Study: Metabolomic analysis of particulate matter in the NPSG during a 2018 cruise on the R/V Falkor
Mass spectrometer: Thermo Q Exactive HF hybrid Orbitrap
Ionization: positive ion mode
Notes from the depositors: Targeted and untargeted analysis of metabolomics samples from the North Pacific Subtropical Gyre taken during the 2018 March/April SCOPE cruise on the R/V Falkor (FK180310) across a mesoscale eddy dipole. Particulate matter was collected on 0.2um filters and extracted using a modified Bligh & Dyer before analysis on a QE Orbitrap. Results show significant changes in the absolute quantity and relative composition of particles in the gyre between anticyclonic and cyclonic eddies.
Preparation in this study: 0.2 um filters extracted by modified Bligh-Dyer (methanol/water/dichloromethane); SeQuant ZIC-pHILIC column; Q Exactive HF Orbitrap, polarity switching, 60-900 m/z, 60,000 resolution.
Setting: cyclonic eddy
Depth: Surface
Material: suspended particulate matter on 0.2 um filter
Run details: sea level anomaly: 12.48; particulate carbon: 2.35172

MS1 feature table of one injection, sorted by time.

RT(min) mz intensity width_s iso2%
9.36 86.072 1.7e5 6 -
9.36 187.108 9.2e4 5 -
9.36 606.561 6.6e4 28 -
9.36 486.974 4.9e4 25 -
9.36 178.041 4.2e4 20 -
9.36 761.526 3.7e4 9 -
9.38 153.090 2.3e5 4 -
9.38 184.968 1.1e5 61 -
9.38 422.547 9.3e4 11 -
9.38 873.573 8.8e4 23 -
9.38 577.563 7.2e4 19 -
9.38 524.560 6.6e4 31 -
9.38 130.980 6.2e4 7 -
9.38 725.049 5.3e4 28 -
9.38 439.014 5.1e4 17 -
9.38 441.010 4.4e4 16 -
9.40 603.066 3.0e5 37 -
9.40 656.070 2.8e5 48 -
9.40 760.028 1.5e5 28 68
9.40 711.569 1.4e5 31 -
9.40 174.988 1.4e5 58 -
9.40 602.017 9.1e4 42 -
9.40 327.964 5.6e4 22 -
9.41 555.555 9.6e4 24 -
9.41 358.510 9.5e4 35 -
9.41 314.544 9.3e4 42 -
9.41 216.021 6.7e4 25 -
9.41 581.556 5.8e4 22 -
9.41 61.062 4.3e4 6 -
9.41 291.038 3.9e4 8 -
9.41 346.038 3.7e4 11 -
9.43 598.023 7.7e4 34 -
9.43 758.031 6.8e4 30 -
9.43 174.004 6.5e4 24 -
9.43 76.027 4.3e4 8 -
9.44 600.020 1.2e5 31 -
9.44 182.970 1.0e5 41 -
9.44 121.089 9.7e4 13 -
9.44 440.012 7.5e4 24 -
9.44 438.015 4.3e4 9 -
